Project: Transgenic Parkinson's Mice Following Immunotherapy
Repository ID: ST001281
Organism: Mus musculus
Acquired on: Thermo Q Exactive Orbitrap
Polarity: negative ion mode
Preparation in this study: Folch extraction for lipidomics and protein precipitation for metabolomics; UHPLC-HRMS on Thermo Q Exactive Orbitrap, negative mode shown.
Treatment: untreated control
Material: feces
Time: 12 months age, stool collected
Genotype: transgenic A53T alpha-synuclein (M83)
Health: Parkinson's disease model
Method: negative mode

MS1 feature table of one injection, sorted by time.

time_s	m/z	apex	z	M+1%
555	790.834	3.8e4	-	-
555	626.549	3.0e4	-	-
555	1060.797	2.0e4	-	-
555	586.903	1.9e4	-	-
555	964.807	1.8e4	-	-
555	708.119	1.6e4	-	-
555	795.869	1.5e4	-	-
555	416.873	1.5e4	-	-
555	698.035	1.5e4	-	-
555	387.943	1.4e4	-	-
555	676.880	1.4e4	-	-
556	734.792	4.2e4	-	-
556	937.794	2.8e4	-	-
556	1074.768	2.6e4	-	-
556	760.844	1.6e4	-	-
556	805.815	1.6e4	1	80
556	570.908	1.5e4	-	-
556	605.849	1.5e4	-	-
556	1100.783	1.5e4	-	-
556	671.841	1.4e4	-	-
556	249.065	1.4e4	-	-
556	654.890	1.3e4	-	-
556	712.839	1.3e4	-	-
556	776.885	3.5e4	-	-
556	736.788	3.1e4	-	-
556	384.859	3.1e4	-	-
556	1188.754	2.6e4	-	-
556	906.841	2.6e4	-	-
556	772.867	2.5e4	-	-
556	877.839	2.0e4	-	-
556	734.986	2.0e4	-	-
556	610.614	1.9e4	-	-
556	811.811	1.5e4	-	-
556	749.002	1.5e4	-	-
556	1210.745	1.5e4	-	-
556	563.119	1.4e4	-	-
556	540.904	1.3e4	-	-
556	876.825	1.3e4	-	-
556	742.081	1.3e4	-	-
556	669.845	4.4e4	-	-
556	678.833	2.0e4	-	-
556	627.553	1.9e4	-	-
556	777.540	1.9e4	-	-
556	747.005	1.7e4	-	-
556	650.926	1.6e4	-	-
556	518.802	1.5e4	-	-
556	814.805	1.4e4	-	-
556	659.074	1.4e4	-	-
556	892.856	1.3e4	-	-
556	315.878	1.3e4	-	-
557	678.488	5.5e4	1	22
557	1466.722	2.7e4	-	-
557	622.536	2.4e4	-	-
557	1366.714	1.8e4	-	-
557	588.826	1.6e4	-	-
557	667.003	1.5e4	-	-
557	1224.723	1.5e4	-	-
557	650.812	1.4e4	-	-
557	724.805	1.4e4	-	-
557	630.113	1.4e4	-	-
557	926.810	1.3e4	-	-
557	702.877	5.5e4	-	-
557	732.794	4.2e4	-	-
557	1052.778	3.4e4	-	-
557	1195.775	3.3e4	-	-
557	756.880	2.7e4	-	-
557	538.883	2.0e4	-	-
557	936.794	1.8e4	-	-
557	661.136	1.7e4	-	-
557	1605.109	1.7e4	-	-
557	942.814	1.6e4	-	-
557	861.852	1.6e4	-	-
557	614.897	1.6e4	-	-
557	1054.784	1.5e4	-	-
557	745.010	1.4e4	-	-
557	678.454	1.3e4	-	-
558	677.399	2.4e4	-	-
558	673.864	1.9e4	-	-
558	703.024	1.7e4	-	-
558	504.886	1.4e4	-	-
558	697.204	1.3e4	-	-
558	697.095	1.3e4	-	-
558	677.711	3.8e4	-	-
558	248.997	3.3e4	-	-
558	385.006	2.9e4	-	-
558	521.021	2.6e4	-	-
558	1331.748	1.8e4	-	-
558	1473.738	1.6e4	-	-
558	810.807	4.3e4	-	-
558	275.824	4.0e4	-	-
558	708.829	3.4e4	-	-
558	812.807	1.8e4	-	-
558	277.821	1.5e4	-	-
558	452.850	1.3e4	-	-
558	631.042	1.3e4	-	-
559	520.785	2.5e4	-	-
559	657.075	2.2e4	-	-
559	792.785	1.9e4	-	-
559	866.795	1.7e4	-	-
559	715.848	1.6e4	-	-
559	384.826	1.5e4	-	-
560	394.890	1.5e4	-	-
560	611.095	1.3e4	-	-
560	385.000	2.9e4	-	-
560	520.800	2.9e4	-	-
560	248.924	2.9e4	-	-
560	384.865	2.5e4	-	-
560	735.147	1.3e4	-	-
560	703.879	1.3e4	-	-
561	751.412	1.5e4	-	-
561	248.918	3.2e4	-	-
561	384.857	2.8e4	-	-
561	630.114	1.3e4	-	-
562	248.993	1.5e4	-	-
562	226.964	1.3e4	-	-
565	249.001	3.9e4	-	-
565	385.013	3.2e4	-	-
566	227.014	1.8e4	-	-
568	1252.728	1.3e4	-	-
568	956.667	4.2e4	1	62
568	842.670	2.3e4	-	-
568	248.996	2.5e4	-	-
568	521.020	1.8e4	-	-
569	404.882	1.4e4	-	-
569	792.786	1.5e4	-	-
569	843.675	1.4e4	-	-
570	248.974	6.1e4	-	-
570	249.005	3.2e4	-	-
570	521.044	2.3e4	-	-
570	703.562	1.6e4	1	57
571	816.656	3.8e4	1	56
571	931.655	3.7e4	1	36
571	521.034	2.6e4	-	-
571	792.800	1.6e4	-	-
572	384.826	1.5e4	-	-
572	1066.626	1.5e4	-	-
572	657.075	1.4e4	-	-
572	998.640	1.4e4	-	-
573	766.583	4.8e4	-	-
573	248.986	1.3e4	-	-
573	226.942	1.3e4	-	-
574	698.595	2.7e4	-	-
574	767.586	2.5e4	-	-
574	520.975	1.9e4	-	-
574	384.873	1.6e4	-	-
575	248.932	1.5e4	-	-
576	520.801	2.7e4	-	-
576	384.998	2.0e4	-	-
576	728.562	2.1e4	1	51
577	248.918	3.8e4	-	-
577	384.853	3.0e4	-	-
577	520.779	2.3e4	-	-
577	249.007	1.3e4	-	-
578	300.068	1.8e4	-	-
578	974.826	1.4e4	-	-
580	758.608	1.7e4	-	-
580	846.670	2.6e4	1	55
580	226.942	1.6e4	-	-
581	623.574	2.6e4	1	42
582	248.974	6.4e4	-	-
582	1394.721	1.4e4	-	-
582	385.005	1.4e4	-	-
583	416.873	1.4e4	-	-
583	248.936	1.5e4	-	-
583	212.922	1.3e4	-	-
584	248.920	3.4e4	-	-
584	248.997	1.7e4	-	-
584	792.801	1.4e4	-	-
585	248.974	5.5e4	-	-
587	249.001	3.5e4	-	-
588	1473.741	1.4e4	-	-
588	248.920	3.7e4	-	-
588	384.999	2.0e4	-	-
588	226.943	1.5e4	-	-
589	248.925	2.1e4	-	-
589	248.916	1.9e4	-	-
590	226.967	3.2e4	-	-
591	1608.711	2.4e4	-	-
592	248.928	2.0e4	-	-
592	384.873	1.5e4	-	-
592	385.014	3.0e4	-	-
592	521.034	2.3e4	-	-
594	794.614	2.4e4	-	-
594	726.627	1.6e4	-	-
595	945.670	1.8e4	-	-
595	830.672	1.7e4	-	-
596	384.999	1.5e4	-	-
596	795.617	1.3e4	-	-
596	780.599	1.5e4	-	-
596	227.015	1.5e4	-	-
597	248.974	5.8e4	-	-
597	768.599	4.1e4	-	-
598	944.668	3.2e4	-	-
598	700.611	2.1e4	1	47
598	248.920	3.6e4	-	-
598	384.857	2.9e4	-	-
598	520.784	2.0e4	-	-
598	226.943	1.6e4	-	-
598	657.074	1.5e4	-	-
599	769.603	1.9e4	-	-
